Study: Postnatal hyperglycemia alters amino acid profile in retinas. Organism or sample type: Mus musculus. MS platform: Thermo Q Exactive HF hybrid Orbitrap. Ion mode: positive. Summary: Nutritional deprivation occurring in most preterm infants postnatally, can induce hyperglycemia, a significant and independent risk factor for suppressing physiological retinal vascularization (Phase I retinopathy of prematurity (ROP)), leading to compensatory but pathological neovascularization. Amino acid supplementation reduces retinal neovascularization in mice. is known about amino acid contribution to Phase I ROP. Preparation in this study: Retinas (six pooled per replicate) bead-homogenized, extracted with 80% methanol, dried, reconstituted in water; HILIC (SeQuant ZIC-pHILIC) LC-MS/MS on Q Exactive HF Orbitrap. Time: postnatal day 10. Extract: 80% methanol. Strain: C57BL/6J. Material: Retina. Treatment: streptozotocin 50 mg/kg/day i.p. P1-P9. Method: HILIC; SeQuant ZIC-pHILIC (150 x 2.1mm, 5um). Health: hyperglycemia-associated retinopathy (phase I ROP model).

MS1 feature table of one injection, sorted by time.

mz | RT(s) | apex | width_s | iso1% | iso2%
245.074 | 626 | 5.8e4 | 17 | - | -
247.140 | 629 | 3.0e5 | 14 | 10 | -
368.106 | 629 | 5.8e4 | 14 | - | -
174.128 | 631 | 1.5e5 | 7 | - | -
315.158 | 631 | 1.4e5 | 18 | 16 | -
346.124 | 631 | 9.1e4 | 15 | - | -
126.053 | 631 | 8.5e4 | 13 | - | -
192.097 | 631 | 6.7e4 | 19 | - | -
130.098 | 631 | 6.0e4 | 14 | - | -
263.111 | 631 | 5.7e4 | 15 | - | -
247.120 | 631 | 5.4e4 | 13 | - | -
196.069 | 631 | 4.3e4 | 14 | - | -
207.134 | 631 | 4.3e4 | 11 | - | -
104.090 | 632 | 3.7e5 | 7 | 6 | -
219.047 | 632 | 8.4e4 | 16 | - | -
128.954 | 634 | 1.3e5 | 13 | - | -
175.084 | 634 | 1.2e5 | 16 | - | -
205.118 | 634 | 8.5e4 | 14 | - | -
235.080 | 634 | 7.8e4 | 26 | - | -
130.967 | 634 | 6.0e4 | 15 | - | -
227.007 | 634 | 4.6e4 | 14 | - | -
213.084 | 635 | 3.1e5 | 11 | - | -
104.091 | 635 | 2.8e5 | 6 | - | -
208.064 | 635 | 1.2e5 | 16 | - | -
279.047 | 635 | 6.6e4 | 14 | - | -
236.149 | 635 | 6.0e4 | 16 | - | -
230.046 | 635 | 4.3e4 | 13 | - | -
97.029 | 635 | 4.3e4 | 20 | - | -
113.108 | 636 | 3.9e5 | 16 | - | -
104.052 | 636 | 2.6e5 | 10 | - | -
183.043 | 636 | 2.5e5 | 19 | - | -
170.165 | 636 | 2.4e5 | 28 | - | -
258.118 | 636 | 2.1e5 | 10 | - | -
122.081 | 636 | 1.6e5 | 12 | - | -
143.081 | 636 | 1.6e5 | 16 | - | -
232.043 | 636 | 1.3e5 | 23 | - | -
223.081 | 636 | 9.1e4 | 16 | - | -
318.129 | 636 | 8.3e4 | 16 | - | -
177.069 | 636 | 6.0e4 | 10 | - | -
128.071 | 636 | 5.6e4 | 13 | - | -
